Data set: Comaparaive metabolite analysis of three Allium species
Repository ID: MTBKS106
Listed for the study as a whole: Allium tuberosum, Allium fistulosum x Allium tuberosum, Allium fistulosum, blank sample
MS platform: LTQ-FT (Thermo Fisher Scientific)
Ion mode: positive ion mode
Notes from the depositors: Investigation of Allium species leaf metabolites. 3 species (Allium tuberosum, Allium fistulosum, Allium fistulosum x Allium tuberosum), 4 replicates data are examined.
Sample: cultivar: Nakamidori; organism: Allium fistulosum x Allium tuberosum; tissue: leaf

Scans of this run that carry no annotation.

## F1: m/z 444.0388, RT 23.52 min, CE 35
Major:
339.094
Minor:
314.932

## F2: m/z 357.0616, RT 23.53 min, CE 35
Major:
339.070
Minor:
325.080; 340.984

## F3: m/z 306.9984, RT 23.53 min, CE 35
Major:
145.138; 157.093; 173.016; 184.205; 205.115; 261.140; 262.911; 265.983; 278.976; 288.979
Minor:
142.146; 178.168; 259.167; 265.063; 277.154; 279.851; 284.111; 292.082

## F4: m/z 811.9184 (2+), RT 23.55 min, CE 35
Major:
680.272; 736.753; 737.537; 788.544
Minor:
666.628; 681.013; 723.014; 728.505; 793.722; 802.222; 995.450; 1066.554; 1164.553; 1165.560; 1166.561; 1221.575; 1222.590; 1223.541

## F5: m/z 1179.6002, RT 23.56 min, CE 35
Major:
637.472; 739.149; 801.789; 875.055; 1033.367; 1122.835; 1135.733; 1160.890
Minor:
454.960; 523.095; 819.222; 853.078; 981.242; 1016.790; 1147.398

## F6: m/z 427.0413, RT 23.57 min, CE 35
Major:
410.859
Minor:
265.222; 278.101; 325.090; 337.258; 338.865; 354.103; 361.140; 367.933; 373.188; 382.178; 383.140; 385.098; 390.985; 395.033; 408.242; 409.177; 411.822

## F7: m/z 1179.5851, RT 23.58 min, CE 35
Major:
724.415; 1024.801; 1054.335; 1119.840; 1124.146; 1132.517; 1140.694; 1152.065
Minor:
796.317; 855.678; 870.968; 911.753; 953.241; 963.350; 1016.807; 1100.391; 1104.637; 1139.009

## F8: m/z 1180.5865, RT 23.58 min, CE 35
Major:
575.394; 647.050; 871.076; 990.757; 997.337; 1087.254; 1120.342; 1122.750; 1156.360; 1162.363
Minor:
452.311; 577.090; 675.922; 709.883; 723.256; 724.016; 848.908; 1100.403

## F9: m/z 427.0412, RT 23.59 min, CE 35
Major:
410.958
Minor:
278.020; 304.750; 307.140; 309.110; 361.091; 370.109; 381.201; 382.044; 383.197; 385.691; 391.190; 395.110; 396.069; 408.148; 409.097; 412.111; 413.205

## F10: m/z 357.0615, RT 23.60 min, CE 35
Major:
339.047
Minor:
325.104; 341.019

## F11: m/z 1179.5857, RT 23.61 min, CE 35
Major:
422.309; 834.390; 962.552; 1151.374; 1164.989
Minor:
841.370; 961.672; 987.439; 1161.772

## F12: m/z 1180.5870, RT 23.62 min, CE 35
Major:
638.372; 753.452; 1127.550
Minor:
365.103; 679.068; 724.332; 1018.109; 1047.326; 1098.984; 1148.586; 1162.050; 1162.767

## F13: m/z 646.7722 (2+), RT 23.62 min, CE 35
Major:
270.298; 370.297; 403.061; 436.315; 437.165; 450.193; 484.525; 490.268; 520.051; 523.424; 548.956; 571.887; 584.488; 603.188; 611.232; 614.260; 628.256; 820.360

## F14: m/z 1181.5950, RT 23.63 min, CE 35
Major:
361.258; 570.091; 664.569; 806.729; 921.047; 1001.197; 1018.681; 1086.888; 1091.803; 1121.057; 1128.746; 1137.297; 1164.598
Minor:
788.206; 814.427; 968.440; 1145.157; 1156.002

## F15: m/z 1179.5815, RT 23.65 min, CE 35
Major:
766.609; 780.680; 860.865; 1008.239; 1017.234; 1034.405; 1041.282; 1046.430; 1127.928; 1135.751
Minor:
723.486; 871.617; 898.204; 1006.960; 1142.548

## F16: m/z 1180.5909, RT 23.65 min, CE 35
Major:
443.105; 568.033; 572.410; 581.846; 606.173; 693.969; 867.803; 918.371; 946.266; 1059.827; 1094.212; 1122.453; 1127.273; 1148.218; 1151.699
Minor:
510.580; 578.356; 1018.259

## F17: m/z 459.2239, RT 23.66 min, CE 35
Major:
288.235; 306.211; 440.349; 441.178; 443.087
Minor:
175.228; 270.127; 307.340; 399.221; 402.818; 411.063; 413.111; 426.955; 428.736; 442.247; 443.894; 449.674; 450.678

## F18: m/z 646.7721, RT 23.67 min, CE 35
Major:
270.218; 432.180; 485.163; 497.203; 534.530; 547.079; 548.894; 560.232; 577.247; 582.350; 584.269; 585.206; 602.210; 614.420; 618.784; 623.222; 628.037; 629.198

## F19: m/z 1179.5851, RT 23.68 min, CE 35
Major:
504.429; 675.383; 786.612; 811.024; 818.904; 863.131; 899.805; 1003.167; 1133.214; 1151.888; 1156.476; 1161.389
Minor:
911.654; 1064.110

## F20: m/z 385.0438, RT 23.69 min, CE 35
Major:
214.918; 255.056; 320.691
Minor:
196.957; 293.010; 310.845; 319.725; 348.873; 351.153; 352.082; 353.984; 366.214; 367.016; 369.201; 370.034

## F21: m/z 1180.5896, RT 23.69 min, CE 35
Major:
569.449; 1018.592; 1028.384
Minor:
523.993; 558.112; 642.021; 657.272; 787.375; 810.465; 856.445; 922.036; 987.365; 1033.323; 1044.430; 1046.595

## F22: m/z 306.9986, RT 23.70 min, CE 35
Major:
145.097; 261.044; 263.007; 266.004; 279.080; 288.743
Minor:
143.145; 223.081; 242.924; 245.211; 247.287; 265.041; 270.220; 279.961; 284.130; 289.349; 291.001; 292.134

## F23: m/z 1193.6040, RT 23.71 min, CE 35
Major:
816.446; 895.767; 1013.317; 1047.369; 1147.401; 1152.889
Minor:
430.527; 725.124; 828.957; 901.258; 1044.415; 1160.005; 1175.540

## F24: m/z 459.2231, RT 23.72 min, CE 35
Major:
288.197; 306.204; 440.671; 443.045
Minor:
266.925; 289.072; 297.280; 377.730; 383.240; 399.348; 401.050; 413.053; 415.185; 417.870; 435.735; 441.381; 443.939; 449.768

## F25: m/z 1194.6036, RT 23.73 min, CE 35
Major:
415.269; 577.167; 719.893; 738.276; 919.559; 927.268; 1032.409; 1060.876; 1108.524; 1112.635
Minor:
432.958; 502.012; 869.354; 885.480; 971.533; 1002.253; 1031.336; 1176.799

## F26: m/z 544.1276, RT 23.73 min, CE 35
Major:
453.993
Minor:
219.153; 251.029; 285.058; 325.054; 348.115; 380.117; 414.447; 415.112; 469.027; 470.393; 471.359; 486.039; 526.171

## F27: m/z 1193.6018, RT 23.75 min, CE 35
Major:
674.136; 742.413; 886.221; 995.604; 1047.135; 1129.249; 1144.255; 1156.755; 1161.347
Minor:
633.344; 784.278; 1030.831

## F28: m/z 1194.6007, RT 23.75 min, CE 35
Major:
488.308; 575.450; 708.391; 885.426; 921.064; 956.040; 985.240; 1013.610; 1031.872; 1075.907; 1097.460; 1121.331; 1129.848
Minor:
571.292; 845.531; 869.167; 1072.353; 1176.716

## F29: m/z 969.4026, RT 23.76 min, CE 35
Major:
492.319; 636.246; 645.135; 789.018; 807.160; 951.160
Minor:
480.090; 613.009; 757.216; 771.078; 775.148; 789.714; 806.116; 915.339; 919.111; 933.378; 937.188; 950.067

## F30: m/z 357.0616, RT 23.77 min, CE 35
Major:
339.076
Minor:
324.987; 340.975

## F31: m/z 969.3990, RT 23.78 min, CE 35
Major:
492.176; 645.153; 789.256; 807.180; 937.168; 951.319
Minor:
459.947; 613.016; 636.139; 756.379; 757.277; 775.213; 788.378; 806.572; 915.367; 919.325; 936.513; 950.505

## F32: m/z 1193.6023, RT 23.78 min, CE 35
Major:
699.311; 826.265; 1027.965; 1129.228
Minor:
840.879; 906.489; 1008.132; 1161.341; 1175.457

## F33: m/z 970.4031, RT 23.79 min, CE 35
Major:
492.174; 645.114; 646.218; 789.188; 790.225; 807.121; 808.174; 937.303; 951.175; 952.242
Minor:
493.245; 613.205; 636.323; 775.205; 806.494; 919.244; 920.229; 938.303

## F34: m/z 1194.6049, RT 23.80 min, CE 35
Major:
506.574; 722.997; 725.445; 785.455; 813.261; 867.119; 954.172; 964.731; 1013.966; 1047.958; 1049.369; 1066.054; 1112.902; 1114.980; 1121.924; 1162.839; 1166.536
Minor:
849.186

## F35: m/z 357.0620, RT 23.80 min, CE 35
Major:
339.075
Minor:
325.005; 341.002

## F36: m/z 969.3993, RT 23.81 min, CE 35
Major:
492.182; 645.135; 807.065; 951.254
Minor:
369.259; 432.238; 613.077; 636.305; 753.045; 757.088; 771.269; 775.192; 789.211; 883.198; 919.213; 923.404; 937.200; 950.557

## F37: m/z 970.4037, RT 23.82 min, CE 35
Major:
492.144; 645.155; 646.169; 789.160; 807.085; 951.261
Minor:
460.265; 493.101; 613.066; 775.211; 776.331; 790.227; 808.106; 919.247; 923.216; 937.143; 938.282; 952.273

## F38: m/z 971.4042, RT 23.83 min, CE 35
Major:
646.222; 647.043; 808.999; 953.279
Minor:
492.327; 493.245; 614.411; 615.227; 755.343; 775.009; 777.044; 780.947; 789.240; 790.394; 806.976; 921.337; 938.985; 952.116

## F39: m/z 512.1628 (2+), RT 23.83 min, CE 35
Major:
350.068; 430.983; 699.199
Minor:
432.239; 451.411; 482.057; 496.119; 667.295; 698.585; 861.121

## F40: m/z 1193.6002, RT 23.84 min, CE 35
Major:
694.539; 848.211; 850.483; 1040.816; 1102.976; 1136.211; 1175.370
Minor:
556.464; 977.699; 1031.283

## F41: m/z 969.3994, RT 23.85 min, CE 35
Major:
492.237; 645.089; 807.155; 937.217; 951.279
Minor:
369.252; 432.161; 460.205; 522.471; 613.158; 654.255; 743.212; 753.401; 757.292; 775.211; 789.375; 919.298; 923.458

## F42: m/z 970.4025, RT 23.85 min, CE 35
Major:
492.214; 645.114; 806.988
Minor:
416.218; 432.217; 460.181; 493.239; 613.103; 646.166; 757.142; 775.132; 779.030; 789.152; 808.124; 919.174; 933.252; 937.229; 951.165

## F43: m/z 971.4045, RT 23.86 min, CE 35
Major:
492.070; 493.121; 615.129; 645.023; 646.125; 647.107; 777.072; 808.238; 809.156; 939.157; 953.024
Minor:
613.254; 655.201; 761.154; 776.127; 913.434; 921.190; 957.515

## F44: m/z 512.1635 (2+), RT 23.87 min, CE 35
Major:
350.030; 430.879; 699.124
Minor:
341.209; 422.135; 431.995; 435.617; 442.477; 451.489; 482.238; 484.251; 493.215; 494.345; 666.124; 667.102; 698.252; 722.368; 860.684

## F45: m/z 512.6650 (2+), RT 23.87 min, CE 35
Major:
350.117; 430.979; 699.063
Minor:
422.033; 431.592; 432.301; 432.999; 433.853; 451.689; 667.129; 700.080; 861.150

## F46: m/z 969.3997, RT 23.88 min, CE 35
Major:
492.242; 645.000; 807.177; 937.208
Minor:
369.205; 432.284; 460.332; 613.076; 757.169; 774.736; 775.371; 789.320; 806.486; 919.167; 923.489; 947.526; 951.126; 951.927

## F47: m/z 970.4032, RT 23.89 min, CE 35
Major:
492.133; 645.067; 646.173; 807.026
Minor:
416.245; 460.181; 493.195; 613.131; 614.114; 775.011; 776.068; 789.150; 808.077; 933.481; 937.296; 938.377; 951.052; 952.019

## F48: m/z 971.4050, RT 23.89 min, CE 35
Major:
462.312; 492.192; 493.322; 613.313; 615.236; 645.185; 646.312; 647.197; 682.462; 741.751; 781.156; 808.204; 809.073; 816.742; 925.384; 938.703; 939.436; 956.532

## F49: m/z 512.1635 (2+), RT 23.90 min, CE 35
Major:
350.097; 430.930; 699.072
Minor:
371.291; 421.437; 422.126; 431.671; 432.623; 450.877; 451.537; 452.812; 470.955; 482.271; 493.442; 494.458; 495.474; 496.379; 861.100

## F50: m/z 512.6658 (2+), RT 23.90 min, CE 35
Major:
350.190; 431.107; 699.109
Minor:
422.051; 422.749; 433.150; 442.431; 451.651; 667.230; 700.275; 861.091

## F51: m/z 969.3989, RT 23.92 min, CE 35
Major:
492.173; 613.190; 645.057; 807.022; 951.134
Minor:
371.300; 432.276; 594.897; 753.234; 775.084; 788.779; 789.417; 806.318; 915.220; 919.217; 923.395; 933.324; 937.093

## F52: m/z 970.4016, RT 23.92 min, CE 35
Major:
492.118; 493.178; 613.094; 645.124; 646.118; 789.132; 806.939; 808.147; 937.146; 951.198
Minor:
614.270; 771.326; 775.290; 776.157; 790.243; 920.306; 938.268; 952.308

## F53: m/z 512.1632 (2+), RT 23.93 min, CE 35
Major:
350.121; 430.993; 699.067
Minor:
422.061; 432.136; 433.375; 440.015; 451.479; 452.196; 470.828; 493.245; 494.195; 667.338; 860.681; 861.284

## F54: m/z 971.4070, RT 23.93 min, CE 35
Major:
494.335; 582.979; 645.057; 646.159; 647.198; 658.155; 790.990; 806.807; 809.178; 917.128; 939.116; 942.688; 946.327; 952.845; 953.451
Minor:
777.149; 837.051; 927.110

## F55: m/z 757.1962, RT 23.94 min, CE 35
Major:
287.135; 309.037; 381.089; 387.022; 424.913; 449.089; 553.571; 594.589; 738.513; 739.259
Minor:
267.147; 278.958; 369.113; 491.164; 556.963; 611.312; 698.978; 713.019

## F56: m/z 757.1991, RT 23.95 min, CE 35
Major:
258.972; 287.182; 309.106; 368.890; 387.043; 449.100; 593.492; 595.321; 736.934; 739.227
Minor:
329.088; 380.732; 381.344; 424.998; 594.287; 604.231; 637.141; 733.024

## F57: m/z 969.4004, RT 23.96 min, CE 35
Major:
492.193; 645.003; 789.017; 807.002; 951.164
Minor:
613.156; 753.313; 757.242; 770.929; 775.053; 847.292; 897.545; 915.180; 919.214; 932.983; 933.610; 936.630; 937.343

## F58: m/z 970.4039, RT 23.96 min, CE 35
Major:
790.197; 808.056; 952.253
Minor:
492.212; 493.166; 613.209; 644.811; 646.081; 754.435; 757.607; 758.252; 772.287; 789.046; 916.289; 924.488; 934.605; 938.244; 951.346

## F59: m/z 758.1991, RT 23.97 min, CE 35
Major:
596.424
Minor:
267.118; 288.160; 310.281; 459.311; 506.317; 528.915; 560.348; 578.238; 595.814; 739.888; 740.496

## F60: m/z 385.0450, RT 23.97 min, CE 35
Major:
255.076
Minor:
197.054; 214.994; 349.004; 352.073; 366.031; 366.932; 368.859; 369.922

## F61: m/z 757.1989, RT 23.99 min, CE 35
Major:
287.062; 309.211; 449.084; 637.137
Minor:
279.203; 310.089; 329.218; 342.138; 381.183; 491.076; 523.655; 546.394; 577.346; 641.629; 675.670; 690.274; 712.618; 738.917

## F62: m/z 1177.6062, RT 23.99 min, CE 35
Major:
415.279; 507.475; 577.085; 600.891; 782.255; 903.187; 1017.184; 1130.641; 1145.324; 1156.365; 1158.463
Minor:
524.899; 705.460; 833.264; 865.557; 995.746; 1029.443; 1140.822

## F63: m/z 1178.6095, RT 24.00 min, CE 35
Major:
416.419; 653.901; 723.443; 739.236; 869.279; 894.931; 945.715; 1024.530; 1083.547; 1121.005; 1160.503
Minor:
413.358; 569.058; 1005.548; 1015.559; 1039.512; 1050.298; 1146.509

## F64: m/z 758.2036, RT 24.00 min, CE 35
Major:
596.275
Minor:
281.080; 309.021; 387.353; 429.090; 448.869; 477.192; 528.986; 551.182; 560.369; 578.350; 668.017; 695.203; 697.865; 722.556; 734.280; 739.909

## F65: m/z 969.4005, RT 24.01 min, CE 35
Major:
789.158; 807.011; 951.147
Minor:
645.169; 664.261; 743.132; 753.181; 757.346; 761.287; 771.469; 775.168; 836.567; 887.451; 915.135; 919.185; 933.197; 937.162; 942.400

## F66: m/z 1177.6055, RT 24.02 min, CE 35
Major:
577.330; 708.398; 791.773; 825.057; 952.576; 995.201; 1029.184; 1032.431; 1079.505; 1082.544; 1123.413; 1125.894
Minor:
367.041; 853.501; 1133.561

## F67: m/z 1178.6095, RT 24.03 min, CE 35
Major:
397.308; 415.258; 577.313; 723.328; 869.355; 885.191; 1141.327
Minor:
433.293; 580.311; 718.918; 817.582; 918.922; 961.158; 993.290; 995.311; 997.537; 1031.373; 1130.920

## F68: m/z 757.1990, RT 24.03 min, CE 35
Major:
287.216; 309.202; 405.307; 434.945; 442.311; 449.141; 495.530; 595.174; 613.081; 675.998; 712.331; 714.754; 717.570; 720.817; 725.136; 738.743; 739.508; 741.525

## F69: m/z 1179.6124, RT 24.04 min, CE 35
Major:
852.343; 1023.183; 1124.372; 1155.744; 1161.146
Minor:
397.305; 398.125; 522.579; 544.192; 564.859; 577.423; 579.415; 657.377; 835.965; 1017.611; 1129.456; 1140.198; 1161.933

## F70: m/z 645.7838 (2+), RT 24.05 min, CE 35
Major:
436.204; 484.383; 492.137; 515.524; 522.785; 559.663; 564.025; 583.010; 596.184; 598.952; 613.197; 627.235; 628.468; 748.913; 750.104; 767.593
Minor:
565.001; 599.839

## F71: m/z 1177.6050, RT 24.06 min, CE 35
Major:
577.102; 579.609; 867.341; 885.147; 895.702; 952.521; 1014.176; 1030.749; 1047.902; 1100.521; 1123.772
Minor:
525.406; 687.147; 722.743; 828.796; 852.164; 897.909; 1140.824

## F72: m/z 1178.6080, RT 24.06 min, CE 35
Major:
415.509; 433.302; 577.261; 579.406; 810.362; 815.351; 869.297; 924.337; 938.720; 951.696; 996.870; 1016.414; 1085.945; 1102.250; 1123.531; 1138.932
Minor:
721.537; 783.355

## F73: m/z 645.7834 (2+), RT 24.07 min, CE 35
Major:
436.402; 479.847; 484.510; 524.260; 536.969; 559.199; 583.206; 599.233; 599.873; 613.122; 614.487; 627.209; 628.088; 636.493; 781.429
Minor:
368.044; 564.835; 596.224

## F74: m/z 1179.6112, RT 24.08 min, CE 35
Major:
740.260; 833.966; 837.559; 841.054; 856.401; 871.303; 986.801; 1059.130; 1083.042; 1132.216; 1146.876; 1151.561
Minor:
380.234; 577.122; 579.414; 657.166; 870.085; 1015.400
